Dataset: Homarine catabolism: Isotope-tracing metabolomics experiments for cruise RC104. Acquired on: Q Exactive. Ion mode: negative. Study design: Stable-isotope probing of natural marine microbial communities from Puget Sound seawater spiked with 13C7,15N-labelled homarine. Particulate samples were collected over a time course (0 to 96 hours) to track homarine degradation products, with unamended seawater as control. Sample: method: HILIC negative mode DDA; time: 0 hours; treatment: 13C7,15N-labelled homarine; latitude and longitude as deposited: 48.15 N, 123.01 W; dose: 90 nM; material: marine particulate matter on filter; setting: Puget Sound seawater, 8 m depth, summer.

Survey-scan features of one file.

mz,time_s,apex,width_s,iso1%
210.078,927,1.2e4,14,-
134.972,927,1.1e4,32,-
96.976,928,3.4e4,63,-
61.017,929,5.9e4,5,-
94.003,929,1.7e4,9,-
76.987,929,1.5e4,16,-
263.912,929,1.3e4,23,-
126.030,929,1.3e4,29,-
138.066,931,4.4e4,20,-
186.078,931,4.1e4,14,-
66.008,931,4.1e4,15,-
152.046,931,2.7e4,9,-
161.046,931,2.6e4,22,-
135.030,931,1.7e4,19,-
95.975,931,1.4e4,29,-
183.067,931,1.4e4,27,-
352.868,931,1.3e4,19,-
147.030,931,1.2e4,8,-
94.963,932,4.2e4,44,-
212.130,932,3.4e4,20,-
61.019,932,2.2e4,15,-
194.930,933,7.0e4,10,-
61.017,933,3.2e4,8,-
250.922,933,1.5e4,24,-
211.787,933,1.3e4,31,-
112.039,933,1.3e4,37,-
221.154,934,1.5e4,19,-
293.176,934,1.3e4,35,-
150.958,935,4.0e4,28,-
121.028,935,2.9e4,17,-
257.947,935,1.1e4,10,-
264.412,937,1.2e4,7,-
155.999,938,3.7e4,145,-
310.912,938,1.3e4,41,-
194.930,939,7.8e4,12,-
61.115,939,7.2e4,5,-
211.279,939,4.6e4,5,-
290.922,939,1.2e4,14,-
237.124,941,1.6e4,50,-
195.947,941,1.2e4,9,-
145.051,942,7.4e4,6,-
95.060,942,1.8e4,29,-
157.011,942,1.2e4,13,-
115.039,943,1.9e4,29,-
241.923,944,1.6e4,15,-
135.035,944,1.2e4,18,-
61.017,946,5.6e4,6,-
137.940,946,3.4e4,18,-
199.170,946,1.4e4,76,-
125.899,946,1.3e4,14,-
292.913,947,1.8e4,29,-
61.018,948,3.9e4,6,-
61.115,950,7.4e4,5,-
194.930,950,5.7e4,30,-
211.279,950,4.6e4,5,-
94.963,950,4.2e4,29,-
220.944,950,1.2e4,12,-
138.913,950,1.2e4,89,-
61.017,951,6.3e4,5,-
131.035,951,6.1e4,14,-
212.018,951,3.2e4,9,-
264.412,951,2.3e4,6,-
129.054,951,1.5e4,9,-
212.123,951,1.5e4,103,-
61.014,951,1.4e4,36,-
61.036,952,2.9e4,26,-
134.960,952,2.4e4,55,-
61.115,956,6.6e4,12,-
125.898,956,1.5e4,19,-
284.267,957,1.5e4,51,-
184.007,957,1.3e4,82,-
131.035,959,7.8e4,18,-
134.035,959,7.6e4,18,-
107.037,959,1.7e4,42,-
161.082,959,1.6e4,7,-
135.019,959,1.1e4,16,-
61.017,960,8.6e4,7,-
212.133,960,3.0e4,6,-
212.237,960,2.5e4,20,-
157.997,960,1.3e4,52,-
208.949,961,3.1e4,50,-
157.051,963,5.1e4,17,-
162.078,963,1.7e4,17,-
146.054,963,1.7e4,8,-
118.003,963,1.6e4,111,-
191.093,963,1.5e4,22,-
154.959,963,1.3e4,55,-
194.969,963,1.3e4,67,-
121.028,964,2.9e4,18,-
78.918,964,2.7e4,100,-
61.115,964,2.3e4,24,-
166.053,965,4.3e4,93,-
196.928,965,1.6e4,19,-
293.176,965,1.6e4,112,-
117.091,965,1.2e4,29,-
71.013,965,1.2e4,20,-
356.894,965,1.1e4,14,-
228.089,966,1.3e4,16,-
67.029,966,1.2e4,32,-
61.115,968,6.2e4,5,-
61.036,968,3.5e4,23,-
61.026,968,1.7e4,68,-
76.987,969,2.1e4,13,-
157.011,970,1.6e4,19,-
61.020,970,1.3e4,40,-
125.899,970,1.2e4,20,-
212.018,972,3.3e4,10,-
290.922,972,1.4e4,40,-
211.912,973,3.0e4,9,-
61.017,974,6.6e4,10,-
131.035,974,6.1e4,5,-
61.036,974,3.0e4,13,-
121.028,974,2.6e4,27,-
208.941,975,1.2e4,27,-
141.066,975,1.2e4,8,-
63.991,975,1.2e4,9,-
135.030,977,2.4e4,18,-
120.019,977,2.0e4,27,-
116.958,977,1.7e4,24,-
206.162,978,1.6e4,69,-
292.914,978,1.3e4,13,-
114.985,978,1.2e4,20,-
150.958,979,4.3e4,90,-
112.039,979,1.7e4,13,-
158.955,979,1.7e4,28,-
248.973,979,1.3e4,13,-
212.362,979,1.2e4,14,-
143.914,980,4.1e4,84,-
138.936,980,2.2e4,13,-
84.044,980,1.4e4,13,-
125.899,980,1.3e4,10,-
85.039,980,1.2e4,31,-
157.010,980,1.2e4,18,-
141.000,982,7.3e4,74,-
61.017,982,6.7e4,6,-
211.279,982,5.8e4,19,-
212.874,982,5.8e4,18,-
208.949,982,3.2e4,33,-
98.035,982,2.7e4,21,-
96.910,982,2.2e4,30,-
84.019,982,2.1e4,23,-
115.014,982,1.5e4,11,-
254.922,982,1.3e4,24,-
147.030,982,1.2e4,15,-
75.007,983,5.7e4,14,-
264.943,983,1.9e4,54,-
225.089,983,1.6e4,34,-
61.003,983,1.4e4,102,-
249.966,983,1.2e4,23,-
348.382,983,1.2e4,5,-
117.927,984,2.3e4,61,-
160.953,984,1.3e4,55,-
108.019,985,8.1e4,10,-
175.062,985,7.5e4,19,-
66.008,985,7.3e4,9,-
149.046,985,6.3e4,11,-
125.034,985,5.8e4,18,-
65.997,985,4.9e4,11,-
146.035,985,4.4e4,8,-
160.051,985,4.3e4,11,-
198.078,985,2.9e4,19,-
156.056,985,2.4e4,22,-
94.003,985,2.3e4,24,-
193.072,985,2.1e4,9,-
160.062,985,2.1e4,43,-
137.046,985,2.0e4,16,-
133.059,985,2.0e4,42,-
143.035,985,1.9e4,10,-
176.046,985,1.8e4,18,-
154.061,985,1.7e4,17,-
126.030,985,1.7e4,37,-
188.057,985,1.7e4,20,-
203.093,985,1.7e4,12,-
191.093,985,1.6e4,16,-
158.035,985,1.6e4,15,-
151.061,985,1.6e4,35,-
176.082,985,1.6e4,12,-
196.062,985,1.6e4,13,-
94.040,985,1.6e4,15,-
185.082,985,1.5e4,53,-
158.046,985,1.4e4,48,-
177.041,985,1.2e4,9,-
159.030,985,1.2e4,9,-
122.071,985,1.1e4,8,-
171.067,987,8.3e4,18,-
90.008,987,4.9e4,8,-
190.073,987,2.8e4,15,-
179.057,987,1.8e4,60,-
94.912,987,1.6e4,16,-
210.078,987,1.5e4,31,-
96.044,987,1.2e4,10,-
120.019,988,2.7e4,10,-
254.918,988,1.5e4,35,-
311.398,989,1.3e4,10,-
250.963,989,1.2e4,8,-
133.031,991,2.6e4,149,-
136.978,991,1.7e4,23,-
99.924,992,3.7e4,81,-
215.993,992,2.5e4,52,-
117.091,993,1.5e4,8,-
